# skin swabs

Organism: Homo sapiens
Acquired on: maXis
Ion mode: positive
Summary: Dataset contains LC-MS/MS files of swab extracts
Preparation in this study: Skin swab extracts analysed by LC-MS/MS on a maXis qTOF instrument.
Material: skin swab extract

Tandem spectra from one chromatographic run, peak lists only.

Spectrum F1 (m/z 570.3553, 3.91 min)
89.051 ... 41
89.062 ... 74
93.057 ... 42
103.042 ... 38
118.089 ... 35
131.070 ... 33
133.086 ... 100
168.109 ... 45
177.112 ... 61
195.119 ... 33
199.103 ... 32
208.139 ... 36
265.171 ... 58
280.695 ... 35
315.201 ... 33
547.319 ... 36
567.345 ... 60
568.345 ... 35

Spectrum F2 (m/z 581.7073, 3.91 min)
89.061 ... 35
102.068 ... 11
117.093 ... 11
131.069 ... 11
133.086 ... 66
155.099 ... 8
159.104 ... 7
161.121 ... 7
177.112 ... 100
219.122 ... 11
221.140 ... 37
243.149 ... 9
265.163 ... 14
309.188 ... 10
328.205 ... 5
353.212 ... 8
503.307 ... 6
573.346 ... 6

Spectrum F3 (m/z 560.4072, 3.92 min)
84.052 ... 33
133.086 ... 41
147.099 ... 41
185.131 ... 32
207.104 ... 26
233.174 ... 24
288.077 ... 26
289.929 ... 25
325.127 ... 24
358.106 ... 30
362.230 ... 27
404.070 ... 27
437.717 ... 28
469.004 ... 27
533.068 ... 22
543.375 ... 31
545.107 ... 22
560.404 ... 100

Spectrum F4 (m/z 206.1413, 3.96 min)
76.079 ... 30
88.084 ... 29
95.051 ... 24
102.060 ... 19
154.097 ... 9
159.120 ... 24
170.116 ... 74
171.136 ... 27
188.127 ... 100

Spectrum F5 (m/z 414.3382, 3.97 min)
177.088 ... 6
177.116 ... 8
179.005 ... 6
184.082 ... 6
210.121 ... 7
217.112 ... 6
223.129 ... 6
250.012 ... 6
277.098 ... 8
351.234 ... 8
361.179 ... 6
372.207 ... 7
377.034 ... 6
379.028 ... 7
398.289 ... 7
405.767 ... 9
412.227 ... 6
414.335 ... 100

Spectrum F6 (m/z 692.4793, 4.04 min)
101.064 ... 28
103.073 ... 21
117.089 ... 34
131.120 ... 23
133.086 ... 100
134.095 ... 33
168.121 ... 24
177.112 ... 26
219.097 ... 32
220.163 ... 32
221.132 ... 35
228.127 ... 29
269.163 ... 22
309.183 ... 23
353.238 ... 24
367.183 ... 27
381.251 ... 25
497.349 ... 23

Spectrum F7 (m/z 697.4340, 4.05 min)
88.051 ... 9
89.056 ... 15
96.052 ... 9
133.088 ... 56
134.089 ... 15
161.120 ... 10
177.112 ... 23
221.140 ... 23
243.148 ... 11
245.112 ... 10
254.148 ... 11
264.152 ... 10
265.159 ... 17
295.692 ... 9
567.293 ... 13
682.752 ... 11
685.078 ... 12
697.429 ... 100

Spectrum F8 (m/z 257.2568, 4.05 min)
80.951 ... 12
103.076 ... 8
125.095 ... 9
141.094 ... 12
212.204 ... 100
213.215 ... 16
224.057 ... 15
241.164 ... 4
248.163 ... 13

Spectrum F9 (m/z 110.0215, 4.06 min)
89.412 ... 5
89.507 ... 57
89.901 ... 5
90.526 ... 21
96.013 ... 25
97.504 ... 20
98.512 ... 100
110.019 ... 26

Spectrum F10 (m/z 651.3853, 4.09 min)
89.071 ... 52
133.085 ... 72
159.083 ... 29
161.135 ... 41
187.077 ... 30
193.045 ... 100
194.059 ... 35
245.074 ... 29
261.134 ... 27
305.152 ... 28
308.174 ... 39
309.180 ... 29
319.206 ... 29
336.145 ... 28
535.094 ... 36
592.129 ... 30
635.372 ... 28
643.337 ... 40

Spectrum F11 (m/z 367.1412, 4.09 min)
87.043 ... 87
103.075 ... 62
133.097 ... 85
154.102 ... 65
187.155 ... 64
200.129 ... 78
204.962 ... 66
237.161 ... 58
239.178 ... 87
240.148 ... 65
249.162 ... 62
277.203 ... 64
285.184 ... 100
310.752 ... 59
319.216 ... 61
344.166 ... 70
348.178 ... 66
349.196 ... 68

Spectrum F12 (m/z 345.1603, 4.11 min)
133.965 ... 65
138.138 ... 99
155.077 ... 94
159.034 ... 81
173.086 ... 62
173.100 ... 62
195.103 ... 64
201.124 ... 77
222.083 ... 57
238.160 ... 61
243.095 ... 59
291.211 ... 63
323.402 ... 68
327.156 ... 100
327.237 ... 69
329.160 ... 73
330.253 ... 65
343.347 ... 57

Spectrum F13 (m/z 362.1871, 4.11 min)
85.065 ... 18
95.079 ... 31
106.028 ... 27
111.044 ... 24
135.119 ... 27
137.125 ... 18
156.061 ... 22
233.131 ... 22
242.211 ... 18
244.083 ... 21
261.186 ... 32
283.213 ... 18
301.191 ... 18
309.141 ... 20
317.156 ... 19
319.071 ... 22
343.206 ... 31
345.155 ... 100

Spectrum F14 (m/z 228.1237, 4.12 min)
133.103 ... 7
141.933 ... 2
146.836 ... 4
163.931 ... 9
188.064 ... 11
200.971 ... 7
209.157 ... 5
228.121 ... 100

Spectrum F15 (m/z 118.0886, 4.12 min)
87.510 ... 13
108.532 ... 3
118.087 ... 100

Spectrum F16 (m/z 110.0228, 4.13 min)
77.999 ... 69
98.015 ... 100
99.014 ... 82

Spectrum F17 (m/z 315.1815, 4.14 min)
93.070 ... 88
187.035 ... 75
190.201 ... 23
213.121 ... 47
221.130 ... 53
237.100 ... 79
251.118 ... 100
253.209 ... 67
256.165 ... 63
263.170 ... 92
279.883 ... 32
281.167 ... 55
283.161 ... 75
299.168 ... 54
299.277 ... 36

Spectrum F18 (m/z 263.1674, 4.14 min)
107.089 ... 100
186.054 ... 20
187.074 ... 42
217.167 ... 99
218.011 ... 97
219.173 ... 48
245.031 ... 35
247.151 ... 69
261.101 ... 68

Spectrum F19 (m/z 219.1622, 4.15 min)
91.054 ... 10
109.102 ... 11
109.113 ... 8
127.069 ... 4
127.112 ... 92
137.925 ... 8
201.107 ... 5
201.147 ... 100
202.152 ... 14

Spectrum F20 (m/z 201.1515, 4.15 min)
96.958 ... 10
97.102 ... 8
127.114 ... 8
145.062 ... 11
145.120 ... 7
165.123 ... 9
169.988 ... 7
185.057 ... 8
201.149 ... 100

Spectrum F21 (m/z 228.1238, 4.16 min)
75.101 ... 19
114.972 ... 72
124.965 ... 99
135.075 ... 100
145.924 ... 40
186.951 ... 40
198.049 ... 94
200.153 ... 25

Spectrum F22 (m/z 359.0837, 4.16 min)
145.120 ... 11
151.114 ... 14
168.143 ... 10
192.983 ... 18
193.049 ... 100
194.058 ... 26
197.049 ... 17
240.200 ... 9
249.974 ... 18
253.098 ... 15
256.226 ... 26
273.146 ... 15
312.253 ... 15
315.194 ... 8
319.095 ... 12
322.212 ... 14
341.068 ... 24
342.055 ... 12

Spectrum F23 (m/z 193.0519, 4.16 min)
135.061 ... 100
149.018 ... 92
150.024 ... 66
169.958 ... 58
169.985 ... 16

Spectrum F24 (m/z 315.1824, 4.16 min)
93.069 ... 34
123.077 ... 40
149.062 ... 47
188.127 ... 72
193.087 ... 34
195.132 ... 38
202.999 ... 47
211.158 ... 40
223.047 ... 41
236.154 ... 39
242.188 ... 35
269.191 ... 72
271.213 ... 35
282.104 ... 45
297.178 ... 100
306.060 ... 39
313.095 ... 51
313.204 ... 41

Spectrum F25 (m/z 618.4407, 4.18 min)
80.056 ... 17
89.060 ... 18
90.061 ... 15
101.061 ... 14
155.074 ... 16
155.104 ... 18
175.123 ... 14
208.961 ... 16
221.136 ... 14
246.153 ... 15
248.922 ... 19
300.012 ... 16
332.133 ... 15
397.138 ... 16
427.219 ... 17
455.994 ... 19
601.411 ... 18
618.442 ... 100

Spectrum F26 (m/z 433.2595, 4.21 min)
97.067 ... 17
123.112 ... 13
141.079 ... 14
228.121 ... 100
228.172 ... 15
281.100 ... 18
291.184 ... 12
297.230 ... 17
300.121 ... 12
303.989 ... 16
324.203 ... 12
329.175 ... 14
368.171 ... 11
373.197 ... 10
391.173 ... 12
414.294 ... 11
415.072 ... 11
431.258 ... 14

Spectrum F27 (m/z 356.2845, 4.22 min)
107.089 ... 27
123.124 ... 57
140.145 ... 100
157.101 ... 20
179.109 ... 39
189.165 ... 42
216.156 ... 35
219.170 ... 18
228.122 ... 33
267.989 ... 20
273.196 ... 18
276.202 ... 28
298.178 ... 28
319.193 ... 49
325.038 ... 39
327.869 ... 27
351.845 ... 23
354.311 ... 24

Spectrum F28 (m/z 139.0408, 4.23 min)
93.034 ... 4
95.048 ... 36
121.032 ... 13
139.041 ... 100

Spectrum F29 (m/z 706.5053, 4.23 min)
96.923 ... 62
103.069 ... 56
117.103 ... 68
146.088 ... 64
153.057 ... 70
168.108 ... 60
177.119 ... 100
221.137 ... 85
241.141 ... 47
249.878 ... 55
319.150 ... 46
368.227 ... 55
373.157 ... 44
464.921 ... 50
657.333 ... 52
661.045 ... 53
685.662 ... 50
689.463 ... 85

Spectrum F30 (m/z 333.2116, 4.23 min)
140.040 ... 13
149.045 ... 11
173.093 ... 15
197.090 ... 13
205.156 ... 10
212.199 ... 87
213.130 ... 11
213.208 ... 28
214.122 ... 14
240.196 ... 10
255.128 ... 12
263.062 ... 11
269.197 ... 45
271.207 ... 11
305.208 ... 10
317.199 ... 14
331.211 ... 13
331.262 ... 100

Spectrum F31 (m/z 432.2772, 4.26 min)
121.065 ... 10
214.120 ... 22
215.011 ... 7
216.880 ... 8
228.122 ... 100
229.118 ... 10
233.137 ... 7
241.142 ... 22
242.143 ... 8
243.150 ... 6
245.146 ... 7
282.173 ... 13
302.176 ... 7
333.251 ... 8
362.165 ... 6
395.217 ... 7
412.945 ... 6
415.262 ... 14

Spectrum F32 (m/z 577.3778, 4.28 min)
168.110 ... 42
211.119 ... 44
219.072 ... 44
221.152 ... 39
228.115 ... 53
237.071 ... 52
241.110 ... 41
241.139 ... 73
254.160 ... 39
295.157 ... 39
299.163 ... 100
300.156 ... 50
340.150 ... 36
359.223 ... 95
360.216 ... 87
361.204 ... 63
498.886 ... 37
575.273 ... 48

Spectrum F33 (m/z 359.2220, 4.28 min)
121.107 ... 43
165.122 ... 42
175.967 ... 60
189.130 ... 39
202.160 ... 50
277.173 ... 41
299.164 ... 100
303.103 ... 39
305.209 ... 43
319.158 ... 43
319.225 ... 50
320.093 ... 48
322.215 ... 51
323.198 ... 78
324.178 ... 37
339.094 ... 45
341.271 ... 41
357.232 ... 39

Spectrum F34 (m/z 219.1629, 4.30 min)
107.087 ... 20
127.110 ... 27
177.961 ... 17
178.103 ... 35
201.090 ... 24
201.147 ... 100
219.165 ... 10

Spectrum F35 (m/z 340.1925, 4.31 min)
171.943 ... 20
175.913 ... 29
215.174 ... 18
219.195 ... 32
258.191 ... 18
259.199 ... 20
268.169 ... 21
271.040 ... 17
277.217 ... 17
280.858 ... 11
281.169 ... 19
299.157 ... 100
299.204 ... 18
300.168 ... 50
305.179 ... 16
307.065 ... 16
323.135 ... 16
323.178 ... 24

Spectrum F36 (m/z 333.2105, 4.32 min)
151.099 ... 44
159.078 ... 68
168.094 ... 50
214.077 ... 54
217.080 ... 56
242.142 ... 52
251.174 ... 48
256.186 ... 50
258.198 ... 46
261.186 ... 55
269.185 ... 51
275.160 ... 70
285.181 ... 45
289.220 ... 100
315.041 ... 47
315.196 ... 87
316.207 ... 48
317.230 ... 58

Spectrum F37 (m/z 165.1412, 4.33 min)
82.065 ... 61
83.067 ... 26
111.120 ... 100
124.967 ... 39
131.074 ... 50
138.128 ... 90

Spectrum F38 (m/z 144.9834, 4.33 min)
103.960 ... 14
113.959 ... 9
121.966 ... 21
122.973 ... 5
131.962 ... 19
144.980 ... 100

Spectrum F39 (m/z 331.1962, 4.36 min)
149.066 ... 2
161.093 ... 3
171.083 ... 7
173.100 ... 2
173.132 ... 2
203.108 ... 20
204.115 ... 3
209.133 ... 4
211.111 ... 2
215.103 ... 5
228.152 ... 2
229.122 ... 4
243.172 ... 3
267.175 ... 4
285.183 ... 4
313.174 ... 3
315.194 ... 3
331.194 ... 100

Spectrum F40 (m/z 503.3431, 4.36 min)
89.062 ... 38
133.085 ... 22
177.110 ... 13
193.050 ... 9
197.135 ... 9
199.147 ... 7
210.120 ... 11
213.123 ... 9
215.148 ... 11
283.104 ... 8
313.173 ... 10
325.127 ... 8
431.294 ... 7
467.290 ... 7
485.328 ... 9
485.356 ... 9
501.382 ... 8
503.336 ... 100

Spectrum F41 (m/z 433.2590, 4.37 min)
120.106 ... 19
125.095 ... 17
133.083 ... 15
177.117 ... 18
185.104 ... 15
206.067 ... 17
227.127 ... 53
228.121 ... 100
229.118 ... 45
229.143 ... 18
245.137 ... 34
246.154 ... 20
340.051 ... 16
341.061 ... 16
373.208 ... 18
415.235 ... 47
417.202 ... 19
433.257 ... 22

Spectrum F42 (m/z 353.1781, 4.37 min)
85.106 ... 55
129.087 ... 68
203.141 ... 53
211.080 ... 63
229.119 ... 70
271.177 ... 87
275.789 ... 70
287.188 ... 43
289.215 ... 44
290.214 ... 47
295.148 ... 50
303.179 ... 68
308.217 ... 59
320.133 ... 61
323.912 ... 47
333.213 ... 100
337.182 ... 79
351.216 ... 43

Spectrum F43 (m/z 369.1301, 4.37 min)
107.073 ... 31
161.076 ... 25
167.107 ... 22
202.097 ... 22
217.122 ... 35
241.066 ... 24
243.087 ... 26
244.072 ... 21
257.099 ... 19
259.118 ... 100
300.946 ... 23
303.193 ... 31
305.065 ... 94
323.072 ... 28
324.080 ... 35
335.138 ... 28
351.212 ... 25
367.108 ... 25

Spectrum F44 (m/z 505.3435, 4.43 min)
103.081 ... 53
133.083 ... 100
149.029 ... 63
168.104 ... 60
185.080 ... 74
189.054 ... 62
193.101 ... 56
227.125 ... 64
270.237 ... 62
297.206 ... 53
317.192 ... 47
357.189 ... 58
383.218 ... 47
387.240 ... 81
439.908 ... 64
487.299 ... 74
502.381 ... 60
503.298 ... 51

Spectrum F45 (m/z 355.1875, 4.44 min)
96.052 ... 93
159.081 ... 82
160.092 ... 86
174.995 ... 66
193.119 ... 62
230.161 ... 68
231.175 ... 83
233.107 ... 60
266.052 ... 62
281.175 ... 64
290.225 ... 59
296.247 ... 60
297.974 ... 61
305.212 ... 68
308.187 ... 62
335.217 ... 92
336.218 ... 57
353.224 ... 100

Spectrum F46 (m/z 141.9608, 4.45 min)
97.969 ... 100
113.965 ... 27
126.975 ... 31
139.000 ... 22
139.983 ... 8
141.961 ... 16

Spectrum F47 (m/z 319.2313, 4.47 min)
122.101 ... 16
181.983 ... 15
187.105 ... 15
211.150 ... 35
212.122 ... 15
215.174 ... 28
217.088 ... 21
228.232 ... 42
254.189 ... 21
255.209 ... 100
256.205 ... 16
271.203 ... 21
272.213 ... 22
279.197 ... 22
299.200 ... 24
300.204 ... 17
301.229 ... 37
317.206 ... 37

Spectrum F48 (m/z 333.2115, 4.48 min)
149.130 ... 25
153.093 ... 27
185.125 ... 23
213.124 ... 21
241.227 ... 31
243.141 ... 23
253.195 ... 22
269.188 ... 100
271.204 ... 55
287.199 ... 33
289.175 ... 24
299.191 ... 35
307.089 ... 31
308.986 ... 24
314.229 ... 25
315.152 ... 42
315.203 ... 39
331.192 ... 37

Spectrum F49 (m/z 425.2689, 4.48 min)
101.061 ... 53
109.092 ... 22
150.048 ... 27
161.026 ... 26
173.135 ... 36
176.084 ... 26
195.177 ... 17
222.991 ... 14
257.155 ... 21
270.243 ... 24
271.241 ... 59
313.208 ... 19
319.275 ... 19
344.359 ... 15
409.281 ... 21
422.721 ... 15
423.310 ... 19
425.264 ... 100

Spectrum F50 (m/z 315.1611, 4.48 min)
123.122 ... 24
183.116 ... 29
187.074 ... 72
187.149 ... 23
199.140 ... 41
211.149 ... 41
213.168 ... 22
243.207 ... 37
251.204 ... 26
253.191 ... 48
259.163 ... 26
271.202 ... 78
281.208 ... 26
287.193 ... 30
297.208 ... 23
299.199 ... 100
313.316 ... 27
315.163 ... 65

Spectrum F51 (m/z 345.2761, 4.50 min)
173.139 ... 5
215.131 ... 4
224.109 ... 5
226.214 ... 30
227.219 ... 10
240.237 ... 18
241.230 ... 4
270.243 ... 37
271.214 ... 5
284.223 ... 100
285.077 ... 4
285.230 ... 8
286.237 ... 9
287.209 ... 4
311.177 ... 3
329.180 ... 8
343.174 ... 4
345.281 ... 58

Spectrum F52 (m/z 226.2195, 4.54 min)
186.939 ... 1
199.180 ... 1
204.095 ... 1
211.256 ... 1
226.216 ... 100

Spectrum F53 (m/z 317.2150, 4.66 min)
161.094 ... 18
163.114 ... 19
175.116 ... 22
179.079 ... 18
193.125 ... 19
243.136 ... 30
247.103 ... 19
255.211 ... 29
257.291 ... 22
261.128 ... 28
263.166 ... 22
271.196 ... 18
271.215 ... 30
273.227 ... 20
297.174 ... 19
299.186 ... 18
301.205 ... 23
317.211 ... 100

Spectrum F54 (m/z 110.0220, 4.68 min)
87.296 ... 5
89.506 ... 13
90.008 ... 12
98.513 ... 100
100.336 ... 8
110.021 ... 29

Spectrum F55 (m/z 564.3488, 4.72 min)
89.058 ... 21
133.086 ... 74
182.052 ... 22
193.053 ... 30
213.099 ... 36
228.123 ... 100
237.079 ... 20
292.266 ... 26
357.055 ... 20
359.218 ... 40
362.190 ... 26
384.123 ... 22
409.284 ... 29
455.005 ... 20
471.481 ... 24
479.036 ... 25
505.270 ... 21
540.540 ... 25

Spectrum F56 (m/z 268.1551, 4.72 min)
101.135 ... 12
144.954 ... 43
193.040 ... 19
209.091 ... 56
226.917 ... 17
233.154 ... 100
233.201 ... 11

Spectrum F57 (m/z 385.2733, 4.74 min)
149.097 ... 20
168.091 ... 7
219.143 ... 15
226.216 ... 100
227.144 ... 20
227.230 ... 13
284.247 ... 15
319.179 ... 5
326.319 ... 16
331.150 ... 11
350.157 ... 9
357.063 ... 9
361.101 ... 10
367.237 ... 16
375.113 ... 11
383.137 ... 7
383.265 ... 6
385.269 ... 16

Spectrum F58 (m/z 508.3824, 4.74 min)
110.037 ... 8
147.101 ... 9
177.111 ... 7
189.165 ... 8
190.100 ... 7
199.135 ... 7
226.213 ... 7
228.113 ... 10
230.136 ... 6
269.151 ... 8
337.748 ... 8
363.210 ... 7
418.229 ... 6
429.308 ... 7
434.292 ... 6
445.165 ... 6
505.325 ... 7
508.381 ... 100

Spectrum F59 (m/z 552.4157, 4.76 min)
133.091 ... 14
142.101 ... 7
177.117 ... 8
205.027 ... 9
219.157 ... 7
220.150 ... 7
228.119 ... 14
228.142 ... 7
230.234 ... 8
270.236 ... 7
282.176 ... 10
305.222 ... 8
321.223 ... 7
338.214 ... 17
341.224 ... 9
549.370 ... 7
549.978 ... 8
552.411 ... 100

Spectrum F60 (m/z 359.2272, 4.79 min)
98.982 ... 48
137.093 ... 100
176.151 ... 43
191.029 ... 46
192.082 ... 35
207.020 ... 40
217.165 ... 34
218.125 ... 55
225.183 ... 41
227.166 ... 50
268.238 ... 36
277.179 ... 42
301.214 ... 35
314.170 ... 36
341.206 ... 39
342.223 ... 39
357.190 ... 58
357.277 ... 74
